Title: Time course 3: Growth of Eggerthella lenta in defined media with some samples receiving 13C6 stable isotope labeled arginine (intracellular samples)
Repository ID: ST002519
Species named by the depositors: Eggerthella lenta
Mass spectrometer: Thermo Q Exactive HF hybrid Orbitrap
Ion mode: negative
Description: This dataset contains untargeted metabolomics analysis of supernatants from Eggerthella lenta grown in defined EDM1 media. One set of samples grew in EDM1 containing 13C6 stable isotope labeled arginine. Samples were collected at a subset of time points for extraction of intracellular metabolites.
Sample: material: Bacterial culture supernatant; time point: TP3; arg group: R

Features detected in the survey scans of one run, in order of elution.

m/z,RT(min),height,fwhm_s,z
266.8824,10.27,1.3e4,27,-
111.0201,10.28,1.4e5,21,-
118.0510,10.29,1.4e5,5,-
284.9161,10.29,2.7e4,26,-
146.9387,10.31,1.6e5,44,-
201.9063,10.31,2.3e4,22,-
243.8995,10.32,1.9e4,16,-
61.9792,10.33,2.9e4,4,-
91.0004,10.33,2.0e4,15,-
154.9283,10.35,1.5e4,26,-
61.9973,10.37,2.9e4,13,-
89.0245,10.39,2.2e5,24,-
117.9287,10.39,1.0e5,5,-
116.9310,10.39,1.5e4,6,-
118.0510,10.40,1.4e5,8,-
116.0718,10.40,1.3e5,15,-
98.0248,10.40,7.2e4,6,1
129.9758,10.41,5.3e4,17,-
346.8866,10.42,1.4e4,33,-
114.9341,10.45,4.4e4,39,-
132.8679,10.46,5.4e4,18,-
96.9717,10.48,1.7e4,13,-
96.9528,10.48,1.7e4,9,-
111.0201,10.49,1.3e5,6,-
175.9596,10.50,5.2e4,38,-
294.9152,10.50,1.8e4,43,-
165.8946,10.50,1.5e4,36,-
99.9259,10.52,9.8e4,18,-
223.9087,10.52,2.1e4,48,-
96.9602,10.54,7.5e4,56,-
248.9097,10.54,3.7e4,44,-
278.8991,10.54,2.7e4,29,-
208.9171,10.54,2.4e4,32,-
326.8528,10.54,2.1e4,42,-
226.9278,10.56,8.5e4,36,-
178.9491,10.56,3.6e4,36,-
111.0201,10.58,1.5e5,10,-
118.0510,10.58,1.5e5,6,-
102.0198,10.58,1.1e5,23,-
91.0206,10.58,3.3e4,5,-
174.9145,10.58,2.2e4,11,-
304.9145,10.59,5.1e4,24,-
174.9264,10.59,3.2e4,51,1
310.8800,10.59,2.1e4,23,-
92.9291,10.59,1.4e4,45,-
163.8975,10.61,4.3e4,45,-
146.9614,10.61,3.9e4,16,-
129.9364,10.61,2.9e4,44,-
164.9273,10.61,1.5e4,33,-
320.8866,10.62,4.9e4,42,-
372.9019,10.62,2.4e4,26,-
91.0003,10.62,1.9e4,6,-
322.8872,10.62,1.4e4,36,-
310.9314,10.64,2.0e4,41,-
176.9604,10.64,1.8e4,25,-
171.9319,10.64,1.8e4,41,-
246.8867,10.65,1.6e4,34,-
242.9437,10.66,6.4e4,43,-
146.9615,10.66,3.6e4,18,-
378.8679,10.66,1.9e4,24,-
118.0510,10.67,1.4e5,5,-
90.9884,10.67,4.3e4,6,-
91.0201,10.69,4.7e4,7,-
61.9974,10.73,2.5e4,9,-
174.9528,10.73,1.9e4,6,-
96.9876,10.73,1.6e4,7,-
91.0005,10.75,2.0e4,26,-
100.9337,10.77,1.6e5,21,-
111.0201,10.77,1.4e5,7,-
118.0510,10.78,1.5e5,10,-
117.9288,10.78,7.8e4,44,-
202.9291,10.78,4.4e4,55,-
192.9002,10.78,2.0e4,55,-
316.8973,10.78,1.9e4,43,-
98.0249,10.79,8.5e4,47,-
113.9890,10.79,1.8e4,104,-
118.0511,10.86,1.4e5,5,-
116.0718,10.86,1.3e5,36,-
394.8403,10.86,1.7e4,47,-
61.9976,10.87,1.9e4,5,-
111.0201,10.93,1.2e5,6,-
146.9326,10.93,1.4e4,24,-
285.9089,10.94,3.8e4,28,-
239.9033,10.98,3.3e4,22,-
111.0201,10.99,1.3e5,4,-
146.9614,11.01,2.0e4,6,-
130.0510,11.03,1.4e5,32,-
102.0198,11.03,1.0e5,9,-
61.9793,11.03,2.8e4,21,-
116.9962,11.03,1.4e4,21,-
118.0510,11.06,1.3e5,10,-
146.9689,11.07,1.7e4,11,-
91.0006,11.13,1.7e4,28,-
111.0201,11.18,1.4e5,12,-
102.0197,11.18,1.0e5,5,-
91.0195,11.18,5.1e4,7,-
61.9971,11.18,2.8e4,11,-
146.9983,11.18,1.6e4,13,-
212.1323,11.18,1.5e4,25,-
117.0422,11.18,1.3e4,13,-
146.9720,11.23,1.7e4,3,-
102.0197,11.33,1.1e5,7,1
129.9758,11.33,8.0e4,56,-
146.9339,11.33,1.7e4,14,-
96.9524,11.33,1.4e4,14,-
116.9966,11.33,1.3e4,14,-
111.0201,11.35,1.3e5,9,-
130.0510,11.37,1.4e5,12,-
102.0197,11.37,1.0e5,10,-
146.9687,11.37,2.1e4,10,-
91.0201,11.39,4.3e4,18,-
130.0510,11.45,1.3e5,3,-
129.0558,11.46,1.1e5,93,-
91.0189,11.47,3.9e4,4,-
61.9792,11.47,2.4e4,6,-
130.0510,11.51,1.4e5,6,-
118.0510,11.51,1.3e5,6,-
61.9796,11.51,2.6e4,2,-
129.0558,11.53,1.0e5,4,-
91.0200,11.53,5.1e4,10,-
61.9975,11.53,2.8e4,22,-
91.0004,11.53,1.9e4,5,-
116.0718,11.56,1.3e5,48,-
102.0197,11.63,9.6e4,8,-
179.9813,11.69,1.6e4,29,-
210.9498,11.72,1.5e4,32,-
207.9762,11.74,1.9e4,29,-
150.9829,11.74,1.4e4,24,-
152.9786,11.76,3.9e4,29,-
130.0510,11.78,1.6e5,23,-
111.0201,11.78,1.4e5,9,-
121.0295,11.78,4.7e4,100,-
118.0510,11.82,1.3e5,19,-
102.0198,11.82,1.1e5,11,-
146.9687,11.82,2.4e4,25,-
146.9339,11.82,2.3e4,15,-
61.9796,11.86,3.0e4,23,-
91.0193,11.87,4.8e4,5,-
61.9970,11.87,3.0e4,6,-
91.0005,11.87,2.0e4,10,-
116.0718,11.88,1.3e5,10,-
146.9994,11.88,2.4e4,9,-
90.9885,11.89,4.7e4,10,-
